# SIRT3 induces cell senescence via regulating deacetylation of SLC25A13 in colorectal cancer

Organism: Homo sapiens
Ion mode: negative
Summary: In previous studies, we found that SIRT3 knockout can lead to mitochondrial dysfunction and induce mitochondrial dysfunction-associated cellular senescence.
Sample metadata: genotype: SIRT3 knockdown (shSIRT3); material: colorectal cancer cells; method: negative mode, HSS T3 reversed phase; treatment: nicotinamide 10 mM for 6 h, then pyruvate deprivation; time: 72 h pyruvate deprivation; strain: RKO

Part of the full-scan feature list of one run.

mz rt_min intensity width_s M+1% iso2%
101.0225 2.10 2.0e6 44 - -
231.0608 2.10 1.9e6 10 11 -
358.9865 2.10 1.2e6 13 - -
653.1371 2.10 7.3e5 10 25 -
935.1368 2.10 6.1e5 12 40 -
422.0858 2.10 2.7e5 31 - -
417.9522 2.10 2.1e5 21 - -
261.0716 2.11 6.4e5 11 - -
430.9392 2.11 4.0e5 8 40 45
427.9815 2.11 3.8e5 17 - -
383.9768 2.11 1.9e5 16 - -
134.0453 2.13 2.0e6 13 - -
88.0102 2.13 2.1e5 26 - -
182.8950 2.14 3.1e5 32 - -
299.9177 2.14 2.2e5 15 - -
150.0402 2.16 8.6e5 39 - -
258.9146 2.16 3.4e5 25 - -
336.0590 2.16 3.2e5 9 - -
136.9078 2.16 2.5e5 21 - -
215.8848 2.16 2.5e5 17 - -
179.8401 2.16 2.3e5 29 - -
191.8535 2.16 1.9e5 15 - -
201.8004 2.18 1.1e6 11 - -
209.8323 2.18 8.1e5 20 - -
177.8431 2.18 2.4e5 20 - -
180.9714 2.18 2.3e5 24 - -
199.8978 2.18 2.1e5 28 - -
207.8352 2.19 2.3e6 21 - -
189.8564 2.19 1.1e6 25 - -
193.8139 2.19 5.7e5 11 - -
141.8662 2.19 2.6e5 21 - -
196.8928 2.19 2.5e5 40 - -
241.8907 2.19 2.4e5 36 - -
222.8284 2.19 2.3e5 20 - -
214.8785 2.19 2.1e5 20 - -
215.8670 2.21 1.2e6 24 - -
518.0830 2.21 9.6e5 30 - -
159.8768 2.21 3.0e5 26 - -
307.8547 2.21 2.8e5 14 - -
360.0700 2.21 2.0e5 12 - -
78.9572 2.23 2.4e6 10 - -
225.8959 2.23 1.2e6 40 - -
257.0419 2.23 2.9e5 30 - -
89.0252 2.23 2.5e5 8 - -
404.1291 2.23 2.4e5 8 - -
224.8255 2.23 2.3e5 17 - -
124.8927 2.23 2.2e5 13 - -
444.0313 2.23 1.9e5 17 - -
192.9272 2.24 4.4e5 41 - -
502.0884 2.24 2.3e5 21 - -
90.9904 2.24 1.9e5 12 - -
92.0235 2.26 1.9e6 5 - -
221.9014 2.26 4.7e5 49 - -
362.8739 2.26 2.4e5 20 - -
189.8689 2.26 2.4e5 23 - -
124.8893 2.26 2.0e5 20 - -
172.8661 2.27 3.4e5 28 - -
404.0126 2.29 3.7e5 16 - -
250.9473 2.29 2.2e5 17 - -
519.0859 2.31 2.1e5 21 - -
89.0254 2.31 2.1e5 10 - -
128.0380 2.31 2.0e5 11 - -
254.9888 2.32 3.6e5 30 - -
414.0416 2.34 5.0e5 17 - -
220.0073 2.34 4.5e5 27 - -
129.9739 2.34 3.9e5 70 - -
194.9852 2.34 2.9e5 20 - -
393.9449 2.34 2.5e5 14 - -
217.8640 2.36 7.8e5 27 - -
260.9761 2.36 5.2e5 23 - -
157.8612 2.36 5.1e5 26 - -
347.9398 2.36 3.8e5 23 - -
159.8582 2.36 3.7e5 27 - -
227.8930 2.36 3.7e5 26 - -
696.0407 2.36 3.5e5 28 - -
255.8208 2.36 3.4e5 26 - -
187.8718 2.36 3.4e5 27 - -
630.0578 2.36 3.3e5 73 - -
277.9663 2.36 2.2e5 8 - -
128.8762 2.36 2.0e5 10 - -
128.0284 2.36 2.0e5 11 - -
192.9882 2.37 9.6e5 29 - -
370.9293 2.37 2.2e5 10 - -
203.8428 2.37 2.0e5 14 - -
134.0453 2.39 2.1e6 20 - -
146.9641 2.39 1.1e6 65 - -
338.9186 2.39 4.0e5 22 - -
226.9264 2.39 2.5e5 24 - -
272.9319 2.39 1.9e5 20 - -
257.8179 2.40 3.5e5 19 - -
270.9315 2.40 2.5e5 24 - -
111.0068 2.40 2.1e5 18 - -
271.0050 2.42 1.0e6 29 - -
232.0812 2.42 3.5e5 27 - -
305.9003 2.42 2.0e5 10 - -
219.9306 2.42 1.9e5 20 - -
697.9651 2.44 3.6e5 53 - -
315.9289 2.44 3.4e5 28 - -
286.8803 2.45 3.1e5 21 - -
263.0425 2.45 2.5e5 8 - -
284.9562 2.45 2.4e5 14 - -
566.0486 2.45 2.4e5 18 - -
318.0750 2.47 1.1e6 25 14 -
91.0018 2.47 1.1e6 5 - -
348.9475 2.47 6.3e5 29 - -
137.0225 2.47 5.4e5 126 - -
302.9421 2.47 4.0e5 30 - -
293.0506 2.48 3.8e5 16 - -
133.0487 2.48 3.6e5 25 - -
171.0645 2.48 2.7e5 52 - -
456.0735 2.48 2.0e5 8 - -
101.0225 2.50 1.9e6 7 - -
135.0251 2.50 1.9e6 17 - -
280.9605 2.50 7.7e5 27 - -
282.9607 2.50 5.4e5 28 - -
311.9347 2.50 2.7e5 5 - -
204.0509 2.50 2.4e5 13 - -
659.9870 2.52 6.4e5 94 - -
192.9650 2.52 2.1e5 12 - -
134.0215 2.53 6.3e5 23 - -
297.8684 2.53 5.1e5 21 - -
128.0282 2.53 4.9e5 10 - -
295.8714 2.53 4.7e5 24 - -
269.9237 2.53 3.9e5 28 - -
326.0902 2.53 2.8e5 18 - -
707.9979 2.53 2.7e5 12 - -
161.0631 2.53 2.2e5 22 - -
696.9659 2.53 2.1e5 29 - -
187.9893 2.55 7.9e5 23 - -
128.0377 2.55 5.1e5 14 - -
236.9549 2.55 4.5e5 27 - -
344.0129 2.55 3.3e5 14 - -
128.0804 2.55 3.1e5 14 - -
129.0305 2.55 2.8e5 11 - -
292.8697 2.57 1.4e6 26 - -
116.0334 2.57 1.2e6 79 - -
252.8989 2.57 1.2e6 13 - -
383.9382 2.57 7.2e5 9 - -
268.9621 2.57 6.5e5 17 - -
96.8355 2.57 5.7e5 11 - -
255.9037 2.57 5.5e5 21 - -
656.0717 2.57 5.1e5 67 - -
357.0012 2.57 4.4e5 9 - -
222.0618 2.57 3.0e5 27 - -
363.9970 2.57 2.9e5 11 - -
358.9951 2.57 2.6e5 7 - -
385.9791 2.57 2.5e5 12 - -
310.9960 2.57 2.3e5 9 - -
99.0432 2.57 2.2e5 12 - -
290.9545 2.57 2.2e5 13 - -
229.9590 2.57 2.2e5 11 - -
158.0441 2.57 2.0e5 18 - -
257.9920 2.57 1.9e5 10 - -
381.9412 2.58 1.1e6 9 - -
167.0193 2.58 9.4e5 22 - -
124.0134 2.58 6.5e5 12 - -
262.9278 2.58 5.3e5 22 - -
309.9880 2.58 3.9e5 9 - -
185.0299 2.58 3.8e5 12 - -
275.0258 2.58 3.3e5 17 - -
150.0165 2.58 3.2e5 13 - -
270.9096 2.58 3.1e5 11 - -
219.9263 2.58 3.0e5 6 - -
244.9616 2.58 2.6e5 9 - -
197.0300 2.58 2.5e5 9 - -
316.9836 2.58 2.0e5 5 - -
272.9066 2.58 1.9e5 11 - -
151.0243 2.60 1.4e6 18 - -
321.9633 2.60 6.3e5 24 - -
551.1344 2.60 4.9e5 13 - -
345.9646 2.60 4.6e5 10 - -
280.9257 2.60 2.7e5 21 - -
96.0184 2.60 2.6e5 19 - -
265.0695 2.60 2.6e5 12 - -
263.0427 2.60 2.4e5 27 - -
169.0349 2.60 2.4e5 9 - -
293.8630 2.60 2.3e5 8 - -
264.9249 2.60 2.3e5 15 - -
315.8943 2.60 2.0e5 8 - -
153.0400 2.60 1.9e5 7 - -
96.9582 2.62 1.7e6 7 - -
286.0546 2.62 1.7e6 17 12 -
213.0113 2.62 1.7e6 19 - -
227.9586 2.62 1.5e6 17 - -
273.9646 2.62 9.7e5 19 - -
142.0491 2.62 9.0e5 106 - -
257.0766 2.62 8.1e5 10 - -
217.9298 2.62 7.9e5 20 - -
226.0108 2.62 7.8e5 22 - -
254.8960 2.62 6.5e5 13 - -
224.9257 2.62 6.1e5 29 - -
298.9043 2.62 5.6e5 18 - -
170.0441 2.62 5.5e5 21 - -
354.0417 2.62 4.3e5 20 - -
362.9894 2.62 3.6e5 15 - -
251.9575 2.62 3.2e5 28 - -
190.9645 2.62 3.1e5 26 - -
346.9722 2.62 2.8e5 6 - -
204.0204 2.62 2.1e5 23 - -
321.9874 2.62 2.1e5 9 - -
